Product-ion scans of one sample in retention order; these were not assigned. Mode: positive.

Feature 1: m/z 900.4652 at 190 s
155.0814 (0.19)
183.1471 (0.17)
195.1119 (0.13)
244.1273 (0.17)
252.1316 (0.16)
341.1797 (0.30)
438.2312 (0.15)
514.2456 (0.24)
535.2828 (0.12)
562.7720 (0.13)
682.8602 (0.16)
731.3880 (1.00)
731.8892 (0.82)
732.3904 (0.33)

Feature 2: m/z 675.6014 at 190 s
70.0640 (0.45)
126.0543 (0.63)
127.0860 (0.68)
155.0804 (0.95)
183.1476 (0.68)
195.1119 (0.58)
226.1166 (0.77)
244.1283 (1.00)
252.1316 (0.42)
341.1777 (0.56)
347.6945 (0.38)
354.2089 (0.52)
396.2199 (0.79)
451.2601 (0.64)

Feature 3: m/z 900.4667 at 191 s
126.0550 (0.16)
155.0803 (0.37)
244.1265 (0.15)
252.1337 (0.14)
341.1801 (0.39)
438.2304 (0.29)
514.2462 (0.27)
514.7484 (0.15)
535.2818 (0.14)
682.8615 (0.15)
731.3885 (1.00)
731.8889 (0.91)
732.3913 (0.41)
732.8947 (0.15)

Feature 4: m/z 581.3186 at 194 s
70.0646 (0.15)
195.1119 (0.08)
197.1023 (0.12)
213.1370 (0.09)
214.1290 (0.18)
247.1641 (0.13)
261.1617 (0.38)
279.1321 (1.00)
280.1352 (0.18)
299.2176 (0.09)
309.6875 (0.35)
310.1882 (0.17)
327.2118 (0.37)
358.2131 (0.12)

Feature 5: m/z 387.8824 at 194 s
70.0650 (0.23)
98.0589 (0.08)
126.0549 (0.10)
195.1117 (0.12)
197.1019 (0.54)
214.1283 (0.74)
247.1634 (0.08)
261.1628 (0.14)
279.1311 (0.25)
299.2165 (0.37)
300.2188 (0.07)
309.6856 (0.08)
327.2115 (1.00)
328.2149 (0.21)

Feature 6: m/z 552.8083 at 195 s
70.0654 (0.13)
126.0539 (0.08)
157.1071 (0.09)
170.1264 (0.08)
184.1252 (0.56)
195.1121 (0.08)
233.1529 (0.11)
242.1963 (0.13)
270.1914 (0.40)
279.1323 (1.00)
280.1346 (0.19)
281.1758 (0.24)
309.1855 (0.09)
529.3073 (0.16)

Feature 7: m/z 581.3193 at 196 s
70.0647 (0.18)
195.1123 (0.09)
197.1027 (0.15)
213.1371 (0.10)
214.1283 (0.18)
247.1651 (0.14)
261.1617 (0.36)
279.1324 (1.00)
280.1359 (0.18)
299.2175 (0.09)
309.6881 (0.35)
310.1887 (0.18)
327.2121 (0.37)
358.2130 (0.12)

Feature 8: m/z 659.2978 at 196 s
136.0746 (0.38)
141.1013 (0.22)
169.0964 (0.28)
202.0809 (1.00)
226.1173 (0.17)
249.1580 (0.14)
263.1369 (0.23)
320.1228 (0.13)
323.1696 (0.15)
365.1422 (0.46)
366.1452 (0.12)
394.2051 (0.29)
585.2974 (0.22)
656.3322 (0.18)

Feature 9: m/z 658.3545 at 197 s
141.1011 (0.33)
169.0961 (0.46)
226.1178 (0.32)
233.1274 (0.24)
263.1375 (0.39)
279.1318 (1.00)
323.1694 (0.26)
338.1982 (0.29)
386.7236 (0.41)
387.2249 (0.21)
394.2056 (0.46)
433.2044 (0.21)
585.2970 (0.34)
656.3331 (0.28)

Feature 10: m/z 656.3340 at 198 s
279.1324 (1.00)
280.1350 (0.18)
330.1829 (0.10)
338.1985 (0.35)
338.6995 (0.15)
368.2019 (0.12)
372.7264 (0.10)
386.7238 (0.42)
387.2253 (0.20)
435.2500 (0.22)
435.7503 (0.11)
481.2839 (0.10)
519.2935 (0.10)
544.2712 (0.13)

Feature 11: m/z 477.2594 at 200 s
70.0645 (0.40)
195.1120 (0.23)
197.1021 (0.20)
212.1391 (0.15)
214.1286 (0.24)
229.1531 (0.79)
252.1324 (0.18)
279.1322 (0.24)
391.2314 (0.21)
429.2189 (0.19)
446.2470 (0.84)
447.2495 (0.25)
474.2410 (1.00)
475.2459 (0.31)

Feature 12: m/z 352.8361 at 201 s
70.0647 (0.11)
110.0704 (1.00)
112.0863 (0.11)
120.0799 (0.30)
131.0017 (0.06)
151.0058 (0.07)
152.0807 (0.10)
169.0164 (0.09)
179.0934 (0.08)
187.0268 (0.09)
197.1026 (0.16)
225.0962 (0.22)
277.1400 (0.06)
310.1532 (0.08)

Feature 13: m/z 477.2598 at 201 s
70.0642 (0.42)
126.0548 (0.24)
169.1063 (0.22)
195.1111 (0.53)
197.1017 (0.19)
229.1530 (0.70)
279.1322 (0.66)
363.2003 (0.22)
429.2209 (0.19)
446.2476 (0.80)
447.2495 (0.28)
460.2486 (0.24)
474.2409 (1.00)
475.2412 (0.26)

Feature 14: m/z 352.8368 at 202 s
70.0648 (0.12)
93.0444 (0.05)
110.0708 (1.00)
111.0732 (0.05)
112.0854 (0.10)
120.0801 (0.25)
152.0811 (0.10)
179.0901 (0.05)
197.1029 (0.13)
208.0717 (0.07)
225.0967 (0.22)
251.1162 (0.05)
277.1399 (0.08)
310.1549 (0.07)

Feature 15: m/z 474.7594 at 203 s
70.0649 (0.44)
98.0595 (0.20)
120.0804 (0.21)
126.0543 (0.46)
167.1178 (0.21)
195.1118 (0.82)
229.1537 (0.35)
266.1490 (0.37)
279.1322 (1.00)
335.2040 (0.22)
363.2004 (0.50)
432.2584 (0.31)
446.2476 (0.52)
460.2547 (0.45)

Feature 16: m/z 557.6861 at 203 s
84.0801 (0.10)
86.0946 (0.15)
120.0802 (1.00)
129.1004 (0.50)
132.1010 (0.34)
167.0446 (0.09)
240.1339 (0.18)
268.0914 (0.21)
279.1714 (0.24)
296.0867 (0.15)
336.6512 (0.12)
416.1954 (0.10)
416.6962 (0.10)
425.1246 (0.13)

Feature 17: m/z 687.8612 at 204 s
70.0645 (0.04)
229.1540 (0.11)
252.1337 (0.03)
268.1388 (0.04)
286.1745 (0.03)
383.2261 (0.05)
434.2282 (0.03)
480.2784 (0.16)
481.2824 (0.05)
496.7534 (0.04)
618.3050 (0.05)
631.3202 (0.06)
631.8209 (0.04)
687.8606 (1.00)

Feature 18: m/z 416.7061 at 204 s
70.0646 (0.30)
110.0710 (1.00)
112.0863 (0.14)
120.0804 (0.66)
140.0814 (0.27)
198.1109 (0.68)
212.1071 (0.29)
241.1303 (0.15)
263.1372 (0.37)
272.1458 (0.14)
277.1377 (0.66)
294.1657 (0.69)
395.2115 (0.27)
406.1777 (0.19)

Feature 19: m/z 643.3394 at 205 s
70.0647 (0.11)
136.0753 (0.46)
155.0804 (0.13)
229.1538 (0.41)
233.1271 (0.56)
252.1326 (0.09)
261.1213 (0.48)
286.1742 (0.26)
383.2264 (0.53)
384.2314 (0.09)
415.1975 (0.11)
480.2774 (1.00)
481.2804 (0.36)
643.3403 (0.62)

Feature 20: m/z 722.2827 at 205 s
133.0601 (0.37)
136.0750 (1.00)
137.0780 (0.08)
202.0802 (0.07)
213.0499 (0.10)
230.0754 (0.12)
231.0598 (0.27)
248.0858 (0.44)
249.1605 (0.08)
251.1031 (0.12)
279.0956 (0.22)
336.1158 (0.20)
411.1460 (0.18)
687.8622 (0.06)

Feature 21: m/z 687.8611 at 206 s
70.0646 (0.04)
229.1534 (0.13)
252.1331 (0.04)
268.1393 (0.06)
286.1742 (0.03)
383.2268 (0.07)
434.2302 (0.05)
480.2776 (0.18)
481.2801 (0.05)
496.7528 (0.05)
618.3054 (0.06)
631.3201 (0.07)
631.8201 (0.05)
687.8603 (1.00)

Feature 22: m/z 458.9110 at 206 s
70.0648 (0.54)
120.0803 (0.35)
136.0743 (0.21)
195.1115 (0.15)
229.1536 (0.55)
268.1392 (0.27)
304.1743 (0.26)
318.1682 (0.34)
366.6985 (0.15)
434.2302 (1.00)
434.7310 (0.47)
435.2326 (0.17)
448.2260 (0.67)
448.7274 (0.38)

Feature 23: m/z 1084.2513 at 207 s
86.0958 (0.27)
226.1177 (0.33)
244.1281 (1.00)
339.1642 (0.22)
380.2276 (0.25)
453.2071 (0.30)
582.2464 (0.64)
623.3478 (0.24)
697.2733 (0.41)
748.7157 (0.58)
749.0495 (0.65)
749.3834 (0.42)
796.3403 (0.27)
1010.5139 (0.23)

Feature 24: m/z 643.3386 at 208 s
70.0657 (0.11)
136.0749 (0.44)
155.0802 (0.15)
195.1125 (0.09)
229.1525 (0.35)
233.1260 (0.46)
261.1227 (0.50)
286.1746 (0.17)
383.2253 (0.44)
384.2288 (0.12)
415.1947 (0.09)
480.2787 (1.00)
481.2835 (0.28)
643.3397 (0.46)

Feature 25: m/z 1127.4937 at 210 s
70.0642 (0.33)
101.0696 (0.31)
155.0801 (0.45)
226.1173 (0.37)
244.1286 (1.00)
310.2098 (0.22)
487.2600 (0.34)
582.2466 (0.33)
600.3090 (0.24)
646.3123 (0.54)
646.8181 (0.34)
697.2714 (0.20)
699.2430 (0.21)
767.3715 (0.27)

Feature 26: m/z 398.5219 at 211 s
70.0642 (0.11)
110.0704 (1.00)
112.0851 (0.08)
120.0802 (0.22)
152.0814 (0.06)
197.1015 (0.08)
225.0977 (0.16)
247.1295 (0.06)
252.7920 (0.06)
275.1199 (0.10)
276.1235 (0.06)
310.1537 (0.06)
364.1701 (0.06)
381.1961 (0.06)

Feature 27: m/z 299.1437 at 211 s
83.0596 (0.06)
103.0528 (0.07)
110.0705 (1.00)
111.0742 (0.07)
120.0806 (0.54)
121.0840 (0.06)
124.0699 (0.07)
166.0820 (0.06)
179.0913 (0.08)
202.1075 (0.11)
225.0969 (0.09)
258.0980 (0.08)
275.1250 (0.12)
277.1397 (0.07)

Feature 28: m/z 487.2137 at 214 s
91.0529 (0.04)
103.0539 (0.04)
110.0708 (0.06)
120.0803 (1.00)
121.0841 (0.11)
132.0852 (0.04)
136.0750 (0.12)
147.0764 (0.14)
157.0590 (0.04)
166.0862 (0.09)
175.0728 (0.05)
207.1116 (0.15)
217.1337 (0.04)
313.1507 (0.05)

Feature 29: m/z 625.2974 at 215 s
127.0866 (0.02)
136.0749 (0.02)
155.0808 (0.02)
279.1327 (0.05)
331.9532 (0.02)
393.9667 (0.03)
455.9842 (0.02)
475.9892 (0.03)
477.9873 (0.06)
540.0007 (0.13)
541.0072 (0.02)
558.0126 (0.04)
622.0233 (1.00)
623.0247 (0.24)

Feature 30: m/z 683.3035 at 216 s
120.0803 (0.32)
136.0749 (1.00)
166.0864 (0.32)
181.0967 (0.38)
226.1178 (0.56)
267.1321 (0.25)
275.1009 (0.19)
292.1274 (0.45)
339.1266 (0.13)
357.1380 (0.12)
389.1804 (0.25)
420.1814 (0.13)
517.2333 (0.20)
645.2940 (0.14)

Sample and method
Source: Homo sapiens
MS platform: maXis
Study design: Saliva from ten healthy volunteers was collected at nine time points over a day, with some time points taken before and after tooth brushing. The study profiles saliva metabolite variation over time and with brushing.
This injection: extract: methanol; material: saliva; method: Vials; time: time point 8
Data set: SEED - Saliva Metabolomics
Keywords: SEED, Saliva
